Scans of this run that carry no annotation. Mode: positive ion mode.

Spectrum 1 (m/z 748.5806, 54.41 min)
mz,intensity
625.382,100
184.029,16
650.660,7
603.537,6
693.684,4
467.217,3

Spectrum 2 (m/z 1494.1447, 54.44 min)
mz,intensity
760.644,100
734.602,86
706.647,32
707.610,27
787.633,26
733.633,24
786.557,21
761.653,19
748.650,15
732.661,15
774.606,13
788.671,7
970.861,7
800.612,7

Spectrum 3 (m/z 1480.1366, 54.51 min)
mz,intensity
719.601,100
718.656,91
760.677,72
761.680,54
693.707,41
787.587,39
720.643,39
692.644,37
762.630,35
786.668,28
744.589,18
944.745,15
734.619,12
745.645,12

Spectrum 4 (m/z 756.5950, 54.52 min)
mz,intensity
633.449,100
697.568,49
521.432,17
694.739,17
696.577,15
302.152,11
184.021,10
611.785,5
262.981,4

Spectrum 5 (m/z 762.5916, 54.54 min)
mz,intensity
184.029,100
185.023,32
186.041,12
378.351,4
497.414,1

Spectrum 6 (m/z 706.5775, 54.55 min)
mz,intensity
184.042,100
266.315,34
185.041,8
552.731,5
583.783,4
482.500,4
663.484,2
497.791,2
421.394,1
304.297,1

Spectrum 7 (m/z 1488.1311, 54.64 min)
mz,intensity
744.721,100
770.715,52
1429.200,25
718.394,24
953.566,15
742.882,14
768.844,12
719.134,12
784.808,12
769.591,7
1428.588,7
744.018,7
884.521,5
901.784,5

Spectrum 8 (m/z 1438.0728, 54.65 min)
mz,intensity
184.073,100
578.520,28
577.520,18
1298.005,16
1263.131,13
579.533,12
1191.445,6
1078.956,6
1286.189,5
115.961,5
1309.249,5
867.885,5
1342.991,5
1257.328,5

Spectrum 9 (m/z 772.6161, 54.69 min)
mz,intensity
184.069,100
729.532,27
185.141,14
649.552,8
648.523,6
674.905,6
186.034,5
575.678,4
532.383,4
713.688,3
163.838,3
456.410,3
481.301,3
529.085,2

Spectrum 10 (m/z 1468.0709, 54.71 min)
mz,intensity
707.623,100
761.696,84
1449.888,43
706.699,31
748.101,15
918.088,15
750.274,15
734.772,14
931.444,14
1437.483,14
750.952,13
647.836,13
898.443,11
1464.797,10

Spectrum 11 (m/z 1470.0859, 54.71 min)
mz,intensity
184.073,100
185.076,20
1263.105,15
1297.192,13
1268.519,9
1431.966,9
1352.618,9
106.879,9
509.896,7
1455.983,7
1240.640,7
1332.893,7
554.021,7
474.497,7

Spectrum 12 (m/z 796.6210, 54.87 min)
mz,intensity
183.957,100
655.792,39
185.021,35
737.445,20
186.196,8
777.515,8
372.360,5
780.605,4
740.447,4
738.424,4
654.558,4
505.502,3
509.398,2

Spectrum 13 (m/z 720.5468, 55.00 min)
mz,intensity
579.528,100
280.208,75
184.068,69
185.126,31
281.306,24
342.861,22
282.241,17
399.236,13
697.630,9

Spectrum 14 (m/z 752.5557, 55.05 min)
mz,intensity
627.671,100
364.415,81
628.609,63
611.575,62
605.451,43
641.444,30
360.117,30
393.243,29
365.016,28
626.531,24
361.347,24
629.530,21
421.506,18
606.684,16

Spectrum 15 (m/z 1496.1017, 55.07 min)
mz,intensity
734.604,100
761.634,93
760.705,92
762.717,86
774.669,45
735.575,42
733.728,25
736.717,20
707.529,18
749.577,18
763.514,16
745.676,14
744.489,12
721.707,9

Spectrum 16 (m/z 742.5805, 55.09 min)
mz,intensity
184.065,100
460.219,96
474.200,40
459.208,28
700.166,28
305.034,18
601.703,17
461.345,17
457.381,17
155.081,16
341.266,15
503.222,13
736.462,12
458.218,9

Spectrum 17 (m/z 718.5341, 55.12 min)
mz,intensity
184.019,100
481.274,14
424.290,13
366.402,9
609.064,7
577.601,6
636.928,5

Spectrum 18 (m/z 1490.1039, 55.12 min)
mz,intensity
184.073,100
604.533,30
603.530,27
1297.390,19
605.539,16
1159.881,6
1190.621,6
1337.940,5
1191.509,5
336.885,5
721.391,5
475.689,5
1384.548,5
124.833,5

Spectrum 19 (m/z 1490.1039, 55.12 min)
mz,intensity
604.584,100
745.582,80
603.592,70
605.579,54
744.539,53
746.563,39
760.673,3
718.615,3
730.659,2
771.726,2
786.682,2
704.658,2
606.413,2
719.636,1

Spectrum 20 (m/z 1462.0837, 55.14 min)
mz,intensity
744.644,100
603.664,66
718.719,58
577.525,51
770.626,31
732.747,23
692.589,21
716.771,12
953.802,12
1419.249,9
730.668,8
1403.091,6
719.620,6
772.647,5

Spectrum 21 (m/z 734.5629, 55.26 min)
mz,intensity
184.043,100
502.714,12
185.191,12
292.302,11
505.332,9
451.478,8
589.778,6
690.851,3
720.805,2

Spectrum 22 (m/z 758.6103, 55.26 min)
mz,intensity
184.096,100
184.894,12
460.265,4
622.150,4
447.296,2
373.782,2
491.366,1
731.368,1

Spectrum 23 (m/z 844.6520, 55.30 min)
mz,intensity
785.633,100
184.049,68
826.846,31
428.424,27
758.214,26
703.837,14
804.707,13
534.261,10
265.853,8
788.426,8
268.177,6
396.990,5

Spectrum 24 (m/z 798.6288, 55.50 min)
mz,intensity
184.026,100
185.087,33
739.668,29
755.539,19
186.089,9
657.532,8
675.726,7
738.844,6
601.623,3
615.864,3
656.593,2
527.317,1
740.545,1
654.650,1

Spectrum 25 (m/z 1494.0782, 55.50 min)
mz,intensity
734.654,100
760.661,75
761.661,58
733.632,37
735.634,26
762.657,25
732.665,23
774.772,23
775.755,17
748.464,17
776.632,14
1435.249,14
720.737,10
943.656,10

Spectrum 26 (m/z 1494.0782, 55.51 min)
mz,intensity
760.646,100
733.657,92
732.661,81
761.675,61
734.681,54
775.781,35
774.686,34
706.643,20
719.645,18
762.672,18
787.670,16
718.810,14
944.828,11
748.674,10

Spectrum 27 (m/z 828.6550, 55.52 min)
mz,intensity
769.443,100
184.031,60
643.551,54
785.633,29
546.378,27
770.235,21
786.875,20
566.347,15
731.060,13
544.184,13
490.496,9
487.144,8
492.144,8
603.291,7

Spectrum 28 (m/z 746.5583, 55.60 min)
mz,intensity
184.073,100
605.540,16
185.077,14
186.077,4
604.535,2
603.529,2
125.000,1

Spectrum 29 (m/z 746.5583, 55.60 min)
mz,intensity
605.570,100
604.614,12
184.005,11
603.602,9
184.998,2

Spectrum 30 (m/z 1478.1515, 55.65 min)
mz,intensity
760.629,100
718.611,99
732.707,21
759.654,20
758.633,17
774.709,13
719.587,11
943.719,9
733.703,8
744.631,7
745.681,5
734.606,5
1419.087,5
901.650,5

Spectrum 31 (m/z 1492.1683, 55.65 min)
mz,intensity
774.680,100
718.660,87
732.626,29
788.781,17
760.701,9
772.683,9
744.642,8
719.706,8
1433.322,8
771.739,7
957.772,7
748.629,7
773.719,7
746.746,6

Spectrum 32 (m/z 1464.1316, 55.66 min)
mz,intensity
745.648,100
744.663,88
718.642,78
719.645,72
746.630,22
720.616,21
732.673,14
759.662,14
733.662,14
928.697,11
758.660,10
1404.160,9
902.698,7
927.724,7

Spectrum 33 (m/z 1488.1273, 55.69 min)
mz,intensity
744.629,100
770.642,38
603.586,19
718.624,19
758.634,12
927.673,7
769.796,4
784.675,4
732.609,3
768.651,3
1429.179,3
719.657,3
953.707,2
901.834,2

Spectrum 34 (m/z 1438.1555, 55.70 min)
mz,intensity
719.616,100
718.585,95
720.663,74
733.708,14
732.720,14
901.834,11
734.634,10
903.741,5
1378.200,4
902.813,4
1379.165,4
843.639,1

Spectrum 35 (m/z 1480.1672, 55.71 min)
mz,intensity
720.677,100
761.658,94
719.595,88
734.661,41
718.576,40
760.521,39
759.818,35
775.747,26
735.623,22
733.830,17
919.127,13
758.675,13
803.765,13
945.964,13

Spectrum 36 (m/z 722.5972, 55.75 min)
mz,intensity
184.073,100
185.077,25
186.078,11
125.000,2
104.107,1

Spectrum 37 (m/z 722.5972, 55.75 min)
mz,intensity
184.046,100
185.027,30
186.016,14
484.505,1
483.410,1

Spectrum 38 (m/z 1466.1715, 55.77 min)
mz,intensity
721.632,100
720.633,86
745.627,79
744.617,43
746.618,42
722.610,33
759.618,14
719.600,12
735.668,12
928.668,10
734.666,10
748.626,10
718.581,9
747.612,8

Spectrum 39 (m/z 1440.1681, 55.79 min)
mz,intensity
720.628,100
721.602,36
719.669,20
718.617,17
734.621,14
722.723,9
903.758,8
735.610,4
733.663,4
732.677,4
902.654,3
1380.127,3
1381.221,3
904.676,2

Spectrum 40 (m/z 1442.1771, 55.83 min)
mz,intensity
721.653,100
720.658,78
722.646,26
735.669,16
734.659,14
904.679,9
903.695,7
1382.167,5
736.669,4
719.681,4
905.690,3
723.710,3
1383.168,3
806.863,2

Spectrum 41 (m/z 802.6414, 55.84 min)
mz,intensity
184.021,100
186.149,20
764.503,15
185.119,14
563.151,10
785.752,7
538.550,5
606.139,4
464.566,3
784.591,2

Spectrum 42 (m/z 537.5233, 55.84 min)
mz,intensity
281.308,100
225.230,61
297.302,59
263.272,56
239.108,24
155.175,23
141.113,21
169.215,14
127.170,11
282.317,10
99.112,9
491.279,6
113.075,6
125.040,5

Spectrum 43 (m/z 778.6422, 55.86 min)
mz,intensity
184.073,100
186.078,39
185.076,35
157.056,5
341.149,5
372.438,5
432.807,5
356.980,5
489.595,5
421.073,4
434.040,4

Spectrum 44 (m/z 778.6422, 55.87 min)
mz,intensity
637.666,100
390.399,48
593.769,47
391.331,39
184.062,35
392.271,34
760.614,30
719.658,26
186.072,24
185.103,17
393.310,14
387.447,11
592.609,10
389.329,8

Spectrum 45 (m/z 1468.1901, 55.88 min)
mz,intensity
721.677,100
747.668,84
746.642,76
722.664,73
720.602,70
748.663,39
723.735,38
745.691,35
761.708,20
744.698,14
735.678,12
760.713,10
930.876,10
734.796,10

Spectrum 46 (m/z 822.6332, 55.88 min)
mz,intensity
184.003,100
763.565,60
639.559,22
185.012,7
638.873,6
555.472,5
283.304,4
537.561,4
508.531,2
719.448,2
186.010,2
464.373,1
566.320,1
478.316,1

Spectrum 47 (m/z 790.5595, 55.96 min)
mz,intensity
184.073,100
185.077,15
186.077,10
605.552,4
649.512,4
164.009,3
387.288,2
187.081,2
341.309,2
124.999,2
724.045,1
731.502,1
404.291,1
217.033,1

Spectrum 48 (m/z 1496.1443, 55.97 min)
mz,intensity
184.073,100
185.077,18
198.088,10
186.078,9
1297.714,7
464.347,7
104.107,7
1298.599,4
1245.955,3
1193.226,3
1262.260,2
537.522,2
1215.211,2
1369.754,2

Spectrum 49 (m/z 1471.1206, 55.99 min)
mz,intensity
184.073,100
185.077,26
186.077,14
125.000,9
98.984,4
1298.603,3
104.107,2
187.081,2
464.350,2
198.088,2
1297.015,2
434.899,2
135.100,1
1291.409,1

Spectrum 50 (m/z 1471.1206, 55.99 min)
mz,intensity
722.577,100
748.655,80
723.716,71
747.660,68
749.767,64
721.615,55
750.704,38
720.680,25
724.708,24
746.752,19
763.725,17
1111.626,16
1411.343,15
762.756,14

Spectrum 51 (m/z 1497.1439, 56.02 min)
mz,intensity
721.601,100
748.609,78
749.635,71
775.645,68
722.677,60
720.630,54
776.682,53
1136.592,45
747.649,42
774.636,36
1124.322,27
1137.564,25
790.709,23
746.865,22

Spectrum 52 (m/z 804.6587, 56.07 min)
mz,intensity
184.073,100
185.077,14
186.077,13
187.079,2
639.208,2
104.107,2
395.082,2
606.108,2
603.180,2
452.085,2
268.093,2
382.069,2
161.057,2
223.202,1

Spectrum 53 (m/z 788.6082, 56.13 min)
mz,intensity
184.049,100
185.049,23
745.538,19
524.521,14
186.167,9
463.264,9
662.463,5
770.666,4
766.809,4
177.012,2

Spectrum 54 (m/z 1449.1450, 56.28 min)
mz,intensity
746.760,100
703.568,49
929.780,42
605.739,25
760.796,22
705.455,12
886.732,12
1147.559,12
730.797,10
704.707,10
747.606,9
744.523,8
604.458,8
575.572,5

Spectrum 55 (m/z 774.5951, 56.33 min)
mz,intensity
184.132,100
731.473,16
185.036,11
186.166,4

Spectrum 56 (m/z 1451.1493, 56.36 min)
mz,intensity
747.683,100
746.689,53
748.750,32
732.650,30
705.668,30
704.871,20
931.876,19
749.668,19
733.539,13
927.529,13
790.774,12
706.549,12
1392.103,10
744.797,10

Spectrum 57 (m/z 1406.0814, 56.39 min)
mz,intensity
703.599,100
702.678,80
704.631,74
364.324,58
925.785,51
926.923,40
365.369,38
339.416,30
562.722,20
563.616,12
951.989,11
340.323,8
561.448,7
685.779,5

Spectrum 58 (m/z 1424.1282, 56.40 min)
mz,intensity
722.267,100
889.917,74
721.595,61
674.333,47
692.360,26
722.986,15
491.358,9

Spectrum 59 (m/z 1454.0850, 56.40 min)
mz,intensity
184.073,100
1298.249,19
1298.961,10
425.754,7
668.946,7
1144.298,7
1247.204,6
1227.347,6
1269.541,6
1142.878,6
548.680,6
715.910,6
106.876,6
410.155,6

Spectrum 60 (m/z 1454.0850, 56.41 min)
mz,intensity
720.681,100
735.738,93
721.719,81
722.645,53
734.694,33
753.804,25
736.431,24
707.596,23
733.611,22
706.464,21
925.965,20
1345.398,19
976.158,19
732.754,15

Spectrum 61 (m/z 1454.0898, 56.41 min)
mz,intensity
720.701,100
752.546,40
734.666,39
732.807,38
721.717,27
1394.206,24
706.736,21
733.703,18
702.378,17
389.338,16
917.884,14
746.779,12
746.134,11
747.905,11

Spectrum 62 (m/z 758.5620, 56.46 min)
mz,intensity
294.255,100
758.562,97
184.016,24
617.714,13
295.369,7
634.659,5
715.657,5
296.336,4
582.450,3
699.472,3
448.508,3
297.342,3
635.781,2
521.635,2

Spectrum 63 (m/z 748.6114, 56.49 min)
mz,intensity
184.008,100
185.015,27
186.049,10

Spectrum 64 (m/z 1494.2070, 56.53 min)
mz,intensity
747.614,100
746.613,76
748.635,21
761.671,15
760.664,13
930.702,9
929.685,6
1434.201,4
762.714,3
931.787,3
1435.303,2
832.749,2
720.625,1
773.654,1

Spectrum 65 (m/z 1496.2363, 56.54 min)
mz,intensity
748.673,100
747.651,70
749.645,52
746.630,27
762.741,13
763.674,13
761.678,13
750.667,12
931.747,7
1437.322,7
932.761,6
930.719,5
760.746,5
833.990,3

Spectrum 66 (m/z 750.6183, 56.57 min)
mz,intensity
184.073,100
186.077,43
185.077,41
187.081,10
125.000,2
164.008,2
120.966,2
104.107,2
707.494,2
188.081,1

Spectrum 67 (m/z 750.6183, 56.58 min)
mz,intensity
184.040,100
707.590,52
185.042,42
185.981,37
412.385,10
708.598,10
390.266,7
609.481,7
187.063,7
364.435,5
587.676,4
653.622,3
732.507,3
652.617,3

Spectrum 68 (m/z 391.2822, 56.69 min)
mz,intensity
293.325,100
279.130,8
116.842,4
261.139,4
295.226,2
307.059,1

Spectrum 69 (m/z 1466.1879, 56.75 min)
mz,intensity
746.640,100
720.643,85
760.696,17
734.656,13
929.730,9
903.729,8
747.657,7
719.852,7
1407.149,6
718.682,3
721.639,3
844.725,2
748.716,2
722.682,1

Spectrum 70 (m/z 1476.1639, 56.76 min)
mz,intensity
746.824,100
747.761,60
773.897,59
772.818,49
748.591,33
774.673,16
1442.988,16
732.961,15
758.719,14
1023.037,13
705.529,12
757.755,10
744.549,10
975.237,10

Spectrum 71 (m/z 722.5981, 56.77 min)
mz,intensity
183.996,100
185.007,27
186.041,11
483.494,1

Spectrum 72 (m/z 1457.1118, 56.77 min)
mz,intensity
728.588,100
729.648,81
390.290,50
977.975,46
977.059,19
587.620,16
754.692,15
339.277,12
588.517,11
391.251,10
704.737,7
703.625,6
462.129,6
564.755,6

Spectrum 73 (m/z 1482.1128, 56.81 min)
mz,intensity
747.664,100
735.679,85
734.535,75
746.632,71
720.646,53
721.570,52
761.644,47
748.662,38
760.706,36
749.754,22
762.689,17
753.743,14
754.625,14
729.643,12

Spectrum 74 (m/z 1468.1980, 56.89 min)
mz,intensity
747.662,100
721.634,97
746.644,93
720.649,88
748.636,31
722.729,24
735.747,21
734.667,19
760.667,17
761.730,15
930.783,9
904.777,9
1409.196,7
903.770,7

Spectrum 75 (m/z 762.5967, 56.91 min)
mz,intensity
184.062,100
607.899,14
199.186,6
321.362,4
198.110,4
293.222,4
718.657,4
552.315,4
354.158,4
322.331,3
185.122,3

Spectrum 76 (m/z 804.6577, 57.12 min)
mz,intensity
786.825,100
761.621,45
390.461,34
213.906,13

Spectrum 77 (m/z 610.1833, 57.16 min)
mz,intensity
355.070,100
221.084,30
285.009,27
149.045,18
299.061,17
281.051,16
239.095,12
400.984,12
415.036,11
418.995,6
344.976,5
266.999,5
167.055,3
225.043,2

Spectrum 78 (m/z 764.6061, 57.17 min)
mz,intensity
584.709,100
264.310,30
184.054,20
602.699,18
586.639,9
185.123,8
440.412,4
572.590,4
383.177,3
667.597,2
186.058,2
301.344,2
583.594,2
552.851,1

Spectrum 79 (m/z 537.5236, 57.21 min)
mz,intensity
281.188,100
297.357,63
225.263,62
263.319,59
183.231,16
155.104,16
141.174,16
207.086,8
137.023,7
127.106,7
520.577,5
451.442,3
239.287,3

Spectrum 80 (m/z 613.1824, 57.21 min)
mz,intensity
357.067,100
356.070,83
358.068,83
355.070,40
221.084,29
149.045,28
222.084,25
287.007,22
223.080,21
285.009,21
286.010,20
301.059,17
403.983,16
300.062,16

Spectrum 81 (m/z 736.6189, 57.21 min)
mz,intensity
184.073,100
185.077,25
295.319,11
186.077,10
294.315,9
146.982,6
296.322,2
590.559,2
125.000,2
292.300,2
97.101,1
612.538,1
104.106,1

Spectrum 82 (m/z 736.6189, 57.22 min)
mz,intensity
294.360,100
295.327,81
590.634,50
589.693,47
612.624,40
297.296,30
611.635,26
268.206,24
693.373,15
591.709,14
545.111,8
267.220,8
613.647,8
173.088,7

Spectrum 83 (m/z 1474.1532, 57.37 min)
mz,intensity
605.634,100
746.694,49
728.620,33
754.763,15
392.411,15
390.450,10
744.689,9
996.914,8
579.729,6
613.660,6
745.981,5
772.816,5
581.663,5
771.608,5

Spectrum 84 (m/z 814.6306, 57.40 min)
mz,intensity
183.996,100
504.460,15
550.483,10
160.850,4
707.627,3
182.115,2
542.019,2

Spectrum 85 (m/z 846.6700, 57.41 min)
mz,intensity
787.687,100
705.788,41
184.051,36
786.673,11
661.664,7
464.514,5
663.679,5
640.566,5
548.509,4
452.313,3
716.672,2
441.115,2
803.771,2
723.672,2

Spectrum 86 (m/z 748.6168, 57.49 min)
mz,intensity
184.003,100
607.611,51
185.013,24
186.023,7
606.627,6
605.708,4

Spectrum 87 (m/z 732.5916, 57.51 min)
mz,intensity
184.061,100
609.643,22
635.645,11
715.073,9
620.319,7
266.721,4
587.648,4
478.507,3
359.422,3
213.982,2
493.511,2

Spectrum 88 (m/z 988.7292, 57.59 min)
mz,intensity
655.811,100
969.740,71
277.173,66
721.680,62
650.386,51
927.589,43
668.496,39
548.321,39
909.697,30
358.342,21

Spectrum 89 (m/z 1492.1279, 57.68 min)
mz,intensity
746.650,100
605.569,36
772.624,25
720.756,22
760.748,9
773.708,5
745.700,5
747.651,5
1433.172,3
748.681,3
1456.178,3
719.662,3
831.841,3
758.742,2

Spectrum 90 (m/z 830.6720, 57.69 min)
mz,intensity
491.246,100
708.601,64
771.485,55
492.259,41
184.056,32
490.212,27
718.187,21
389.750,16
357.405,15
546.227,13
721.080,11
313.925,10

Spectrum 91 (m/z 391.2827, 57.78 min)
mz,intensity
294.332,100
317.365,18
373.389,13
293.318,12
149.169,10
235.210,10
93.015,9
187.104,6
261.289,3
121.128,3

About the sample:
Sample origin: Homo sapiens
Acquired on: LTQ Orbitrap Velos
Time: 24 h
Strain: Calu-3
Material: cultured lung cells, lipid extract
Treatment: mock infection
Method: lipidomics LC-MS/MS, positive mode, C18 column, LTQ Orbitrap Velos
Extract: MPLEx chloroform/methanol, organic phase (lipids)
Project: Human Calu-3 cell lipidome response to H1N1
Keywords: omics, lipidomics, H7N9
Repository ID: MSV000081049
